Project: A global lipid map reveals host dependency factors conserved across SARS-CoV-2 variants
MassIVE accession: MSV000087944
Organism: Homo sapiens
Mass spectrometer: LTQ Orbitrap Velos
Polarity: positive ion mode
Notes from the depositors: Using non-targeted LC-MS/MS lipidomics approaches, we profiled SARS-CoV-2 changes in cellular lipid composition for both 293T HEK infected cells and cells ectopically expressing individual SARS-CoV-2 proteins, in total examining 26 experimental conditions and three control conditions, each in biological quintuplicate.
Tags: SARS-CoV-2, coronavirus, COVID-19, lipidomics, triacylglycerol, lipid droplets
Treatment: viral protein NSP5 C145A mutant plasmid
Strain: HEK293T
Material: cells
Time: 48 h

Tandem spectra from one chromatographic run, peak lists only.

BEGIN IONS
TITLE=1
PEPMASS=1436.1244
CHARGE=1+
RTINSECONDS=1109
703.5325 64
704.6016 60
732.5789 76
733.6013 72
746.6499 15
747.6292 8
915.0757 30
915.7769 84
916.6744 100
END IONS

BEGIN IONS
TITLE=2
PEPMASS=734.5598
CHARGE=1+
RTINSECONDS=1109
184.0206 100
185.0230 26
186.0142 11
END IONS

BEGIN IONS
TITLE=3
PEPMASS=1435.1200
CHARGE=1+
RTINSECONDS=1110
703.5440 54
732.5347 75
746.4951 8
915.5442 100
END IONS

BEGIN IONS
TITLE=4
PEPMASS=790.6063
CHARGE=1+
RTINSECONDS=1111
184.1130 18
591.5688 97
603.6677 13
604.7984 8
605.6052 59
649.5615 100
730.6734 4
732.6058 46
772.7242 6
END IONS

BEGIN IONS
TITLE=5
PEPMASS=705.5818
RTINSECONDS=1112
184.0735 100
185.0772 29
186.0780 13
END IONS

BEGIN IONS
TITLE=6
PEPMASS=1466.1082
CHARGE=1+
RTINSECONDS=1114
732.5554 64
733.5674 100
734.5410 53
746.6744 9
747.5925 14
748.5945 8
916.6046 7
1407.1036 5
END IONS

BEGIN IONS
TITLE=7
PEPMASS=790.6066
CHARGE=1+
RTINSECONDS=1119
184.0479 20
524.5104 7
591.6173 20
605.7663 11
610.7422 4
649.6509 8
731.4948 6
732.6521 100
END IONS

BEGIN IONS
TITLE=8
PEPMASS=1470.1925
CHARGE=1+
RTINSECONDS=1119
732.5934 93
738.1814 13
738.7921 55
746.6858 8
914.4449 7
915.6661 100
END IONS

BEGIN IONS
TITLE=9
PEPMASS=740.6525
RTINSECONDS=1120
184.0019 100
185.0031 28
186.0109 12
599.5590 8
722.6423 19
END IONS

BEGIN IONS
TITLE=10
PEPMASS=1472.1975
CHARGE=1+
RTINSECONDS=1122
732.5801 58
733.6160 79
734.5644 46
738.6532 41
739.6976 71
740.6898 36
746.5005 4
747.6975 10
752.7704 4
915.0663 12
915.8048 54
916.6980 100
917.6158 84
END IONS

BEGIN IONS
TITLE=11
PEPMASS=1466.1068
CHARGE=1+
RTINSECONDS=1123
732.6653 65
733.6444 100
734.6157 52
746.6340 7
747.6290 17
748.5729 8
916.8591 5
1407.1957 5
END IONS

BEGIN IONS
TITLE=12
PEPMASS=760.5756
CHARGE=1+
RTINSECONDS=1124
184.0737 100
185.0773 23
186.0780 8
577.5641 18
701.5569 6
END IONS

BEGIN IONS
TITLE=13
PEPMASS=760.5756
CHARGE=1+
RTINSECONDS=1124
184.0206 83
185.0016 17
186.0343 5
577.6729 4
701.5193 100
END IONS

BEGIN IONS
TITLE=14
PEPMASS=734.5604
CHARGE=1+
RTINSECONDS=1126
184.0295 100
185.0088 24
186.0261 11
482.4463 5
END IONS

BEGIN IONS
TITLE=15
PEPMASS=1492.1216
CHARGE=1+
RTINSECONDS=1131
732.6533 59
733.6379 100
734.6163 44
746.7090 11
747.6425 15
748.6826 5
758.6495 65
759.6403 99
760.6340 59
772.7007 10
773.7061 13
774.6650 9
942.0002 6
942.7618 6
943.8003 5
1432.6116 5
1433.3119 8
END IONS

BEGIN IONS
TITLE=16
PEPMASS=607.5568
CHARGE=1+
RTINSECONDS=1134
135.0416 13
137.1170 9
149.1905 9
150.1596 5
151.1099 10
163.1155 6
165.1824 9
179.2088 5
247.2709 22
248.2688 19
249.2930 10
250.2674 7
265.2702 100
266.2750 96
267.2637 40
268.2721 33
321.3045 18
322.3066 22
323.3062 7
532.5835 21
533.5633 6
550.4750 7
END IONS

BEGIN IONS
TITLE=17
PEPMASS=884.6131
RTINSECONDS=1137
369.4130 24
504.2575 37
575.5222 22
584.4382 31
601.4476 56
602.3060 39
605.5783 89
610.6925 23
628.4412 31
630.3999 40
754.6262 27
785.7633 37
796.6147 53
797.5455 33
799.8301 24
801.8780 25
824.6355 91
826.5773 68
835.4618 27
840.7470 33
848.3478 26
866.6681 100
END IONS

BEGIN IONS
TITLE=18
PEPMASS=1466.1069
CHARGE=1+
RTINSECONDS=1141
732.5468 72
733.6179 100
734.5978 60
746.6343 11
747.6493 13
748.6327 10
916.8542 6
1407.1217 5
END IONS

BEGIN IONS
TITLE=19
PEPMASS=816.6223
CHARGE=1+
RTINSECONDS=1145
478.1517 6
605.7330 5
617.7244 7
631.7573 18
675.6498 12
734.7443 12
756.8477 7
758.6011 100
797.7385 5
798.7083 13
799.6805 6
END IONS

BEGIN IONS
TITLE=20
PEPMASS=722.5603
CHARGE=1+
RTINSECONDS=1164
184.0736 100
185.0772 27
186.0780 11
722.5554 7
END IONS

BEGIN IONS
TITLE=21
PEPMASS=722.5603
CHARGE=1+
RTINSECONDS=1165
184.0243 100
185.0238 33
186.0548 11
598.5576 11
END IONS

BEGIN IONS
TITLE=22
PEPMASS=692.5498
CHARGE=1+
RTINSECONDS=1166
184.0736 100
185.0772 25
186.0780 11
692.5560 4
END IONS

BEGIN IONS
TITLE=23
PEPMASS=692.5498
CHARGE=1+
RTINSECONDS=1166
184.0708 100
185.0591 30
186.0493 12
451.3774 5
END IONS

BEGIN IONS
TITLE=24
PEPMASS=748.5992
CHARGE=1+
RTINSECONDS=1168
184.0735 100
185.0771 24
186.0778 10
END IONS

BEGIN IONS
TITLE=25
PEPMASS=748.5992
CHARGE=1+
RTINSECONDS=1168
184.0652 100
185.0720 27
186.0634 11
359.3047 13
364.3271 39
385.3884 19
388.3636 7
390.3425 27
624.5923 19
690.3627 7
730.5797 16
END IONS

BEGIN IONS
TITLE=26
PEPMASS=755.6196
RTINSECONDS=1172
184.0401 100
185.0214 21
186.0852 6
695.5123 4
696.5341 13
END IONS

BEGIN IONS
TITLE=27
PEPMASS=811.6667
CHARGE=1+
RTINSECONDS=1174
184.0078 35
185.0888 5
208.0278 8
445.1656 4
528.3201 8
529.5335 5
627.6362 8
644.6549 4
714.6193 17
752.5827 13
753.6096 100
792.9256 5
793.6530 10
794.7113 6
END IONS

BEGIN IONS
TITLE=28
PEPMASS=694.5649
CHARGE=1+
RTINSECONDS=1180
184.0737 100
185.0773 29
186.0781 12
END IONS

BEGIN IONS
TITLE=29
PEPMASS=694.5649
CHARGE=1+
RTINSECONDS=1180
184.0582 100
185.0727 31
186.0845 14
END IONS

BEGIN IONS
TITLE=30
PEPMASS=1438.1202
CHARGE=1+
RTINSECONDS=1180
692.6036 100
706.6309 11
746.5930 67
760.6094 13
929.6074 10
1379.0507 4
END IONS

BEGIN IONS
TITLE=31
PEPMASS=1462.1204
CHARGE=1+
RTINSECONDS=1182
716.5135 96
730.5571 10
746.5866 100
760.6376 13
899.6134 5
929.6582 6
1403.0392 5
END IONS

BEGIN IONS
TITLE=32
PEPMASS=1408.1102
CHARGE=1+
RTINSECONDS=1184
692.5747 100
706.5979 10
715.9283 6
716.6183 61
730.6833 12
899.6758 7
END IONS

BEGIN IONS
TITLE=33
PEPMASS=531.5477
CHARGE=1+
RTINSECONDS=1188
105.0003 8
135.1163 5
137.1321 5
184.0678 4
259.3141 14
271.3131 100
289.3240 20
432.2405 9
514.3837 8
END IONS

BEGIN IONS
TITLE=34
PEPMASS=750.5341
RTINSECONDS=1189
266.3233 5
364.2486 83
365.2453 100
366.2547 52
385.2405 23
386.2678 43
387.2690 36
731.7563 5
732.5424 46
END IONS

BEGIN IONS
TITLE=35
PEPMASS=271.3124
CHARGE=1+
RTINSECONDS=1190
79.0922 6
80.0382 17
88.1150 12
92.9478 17
97.1115 19
121.0799 65
123.1145 52
133.1663 12
134.9469 100
147.1523 12
149.1877 31
161.2087 29
175.1902 66
187.0750 21
201.2145 14
210.9382 17
253.3114 32
264.2142 31
END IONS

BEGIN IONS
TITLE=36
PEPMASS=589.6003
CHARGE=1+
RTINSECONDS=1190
177.0965 13
233.2492 10
251.2391 13
269.2216 12
271.2955 12
285.3402 10
379.3525 13
391.4827 75
420.1437 11
435.6601 9
491.5963 27
493.5577 10
502.5813 14
505.5731 10
516.4957 10
529.5905 13
531.6323 75
532.2982 16
533.6197 13
561.8085 14
571.5289 100
572.6064 14
END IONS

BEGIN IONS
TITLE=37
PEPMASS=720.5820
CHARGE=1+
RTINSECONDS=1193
184.0734 100
185.0769 26
186.0777 10
END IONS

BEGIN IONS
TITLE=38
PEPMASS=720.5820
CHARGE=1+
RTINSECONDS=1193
184.0608 100
185.0527 28
186.0533 11
677.5974 5
END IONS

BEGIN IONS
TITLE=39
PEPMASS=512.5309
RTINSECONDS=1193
258.3066 12
270.3067 100
288.3173 22
512.5329 10
END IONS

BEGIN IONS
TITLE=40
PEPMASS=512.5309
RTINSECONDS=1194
242.2667 8
269.3371 5
270.3178 100
288.3096 13
289.3135 12
482.6765 12
493.5982 6
494.5372 59
495.5512 16
END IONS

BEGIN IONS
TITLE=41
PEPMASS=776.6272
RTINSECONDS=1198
121.1014 5
184.0734 20
185.0777 7
186.0782 5
292.2993 6
293.3044 5
385.2742 46
386.2776 100
387.2808 69
390.2768 12
391.2810 19
392.2831 9
END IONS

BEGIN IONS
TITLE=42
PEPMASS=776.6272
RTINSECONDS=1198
385.4090 22
386.3803 34
387.3282 30
390.3481 70
391.3693 100
392.3884 41
577.7476 7
635.7057 8
717.6708 6
758.6399 32
END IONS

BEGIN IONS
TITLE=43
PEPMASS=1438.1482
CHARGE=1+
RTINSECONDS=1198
718.0518 7
718.6732 54
719.6160 100
720.6195 55
732.6306 10
733.6194 14
734.5998 9
902.7074 8
903.6871 4
1379.2350 6
END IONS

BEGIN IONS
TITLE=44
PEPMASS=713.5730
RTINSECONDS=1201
184.0703 5
570.5499 13
571.5497 15
572.5547 100
695.5839 6
END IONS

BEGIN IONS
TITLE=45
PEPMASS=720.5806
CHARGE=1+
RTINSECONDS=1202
184.0736 100
185.0771 26
186.0780 11
END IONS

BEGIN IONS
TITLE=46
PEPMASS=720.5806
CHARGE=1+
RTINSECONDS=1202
184.0933 100
185.0523 31
186.0686 12
END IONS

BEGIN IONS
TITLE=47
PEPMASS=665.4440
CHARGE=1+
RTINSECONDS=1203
184.1016 16
229.2523 6
284.2898 5
441.3779 12
453.3696 7
460.5465 8
496.7201 12
514.6671 7
535.7687 10
541.5733 6
564.7720 7
581.5974 7
589.5804 7
591.5383 13
605.4835 5
609.4211 14
628.7797 8
629.7961 11
630.7101 9
636.7587 15
637.7905 6
647.5663 100
END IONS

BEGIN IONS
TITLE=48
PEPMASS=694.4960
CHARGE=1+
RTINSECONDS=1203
184.0735 100
185.0771 30
186.0790 9
537.3163 13
END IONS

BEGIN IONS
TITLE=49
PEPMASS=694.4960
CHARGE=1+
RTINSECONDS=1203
184.0752 77
185.1389 25
186.0812 14
325.3228 7
412.4416 9
426.8069 10
459.3597 7
526.7595 9
527.4693 9
534.5622 8
537.3562 8
563.3858 7
585.8826 11
596.5931 9
607.4933 94
618.4971 7
620.5588 9
624.9060 15
650.6915 12
675.5034 45
676.5399 100
677.3243 14
END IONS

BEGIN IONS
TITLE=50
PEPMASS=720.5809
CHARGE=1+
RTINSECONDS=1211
184.0736 100
185.0772 27
186.0780 11
END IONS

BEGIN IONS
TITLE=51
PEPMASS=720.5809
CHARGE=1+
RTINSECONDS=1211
184.0716 100
185.0773 28
186.0622 12
720.5857 8
END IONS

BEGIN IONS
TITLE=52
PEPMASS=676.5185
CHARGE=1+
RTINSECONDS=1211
97.1008 5
167.9937 4
266.2849 8
267.2874 7
311.2582 65
312.2618 100
313.2646 63
364.2635 9
365.2640 12
366.2641 6
535.5081 7
END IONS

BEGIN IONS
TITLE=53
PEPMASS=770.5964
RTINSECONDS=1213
184.0178 100
185.0237 22
186.0768 7
628.5891 6
629.5774 32
710.5276 8
711.5359 6
727.4935 19
END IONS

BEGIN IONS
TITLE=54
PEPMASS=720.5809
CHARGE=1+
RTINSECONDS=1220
184.0737 100
185.0773 26
186.0781 11
END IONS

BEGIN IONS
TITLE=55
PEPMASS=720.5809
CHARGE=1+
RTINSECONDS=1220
184.0600 100
185.0567 32
186.0254 13
END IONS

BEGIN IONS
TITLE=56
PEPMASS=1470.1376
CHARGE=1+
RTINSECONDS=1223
734.5739 65
735.5878 100
736.5683 56
748.5879 8
749.6003 14
750.5641 7
918.7235 6
919.6783 4
1411.1764 6
END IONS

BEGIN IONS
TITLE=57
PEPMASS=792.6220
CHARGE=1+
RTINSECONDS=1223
104.1071 15
146.9829 4
184.0736 100
262.2539 7
609.5283 4
651.5364 17
733.5211 6
END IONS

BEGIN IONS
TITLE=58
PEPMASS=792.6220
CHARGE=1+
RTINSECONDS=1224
184.0478 17
607.6387 37
651.6411 69
732.6813 4
733.6013 47
734.6387 100
774.5997 21
END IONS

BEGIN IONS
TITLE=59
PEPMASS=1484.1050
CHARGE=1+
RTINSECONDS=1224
465.4477 6
551.6849 8
735.4986 10
736.5657 6
738.5853 7
745.8556 7
747.7325 15
748.7560 32
750.7174 41
766.7200 11
826.5248 5
1112.6655 20
1117.5343 100
1208.9104 31
1425.5847 13
END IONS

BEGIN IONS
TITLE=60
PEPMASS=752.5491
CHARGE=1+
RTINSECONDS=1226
267.3157 7
361.3564 8
362.3472 12
363.3928 8
364.2762 85
365.2734 100
366.2595 50
387.3304 33
388.3172 60
389.2974 59
390.3036 31
391.3198 44
392.2975 26
611.4780 8
733.5769 5
734.5737 57
END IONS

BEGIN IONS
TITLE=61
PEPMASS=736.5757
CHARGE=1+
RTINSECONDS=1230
184.0736 100
185.0772 27
186.0780 11
END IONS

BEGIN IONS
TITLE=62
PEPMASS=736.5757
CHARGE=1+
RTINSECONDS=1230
184.0396 100
185.0480 27
186.0617 10
END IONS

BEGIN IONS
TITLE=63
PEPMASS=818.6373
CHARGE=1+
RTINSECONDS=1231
183.9912 40
578.5366 11
633.6619 5
677.6287 10
759.3180 6
760.6320 100
END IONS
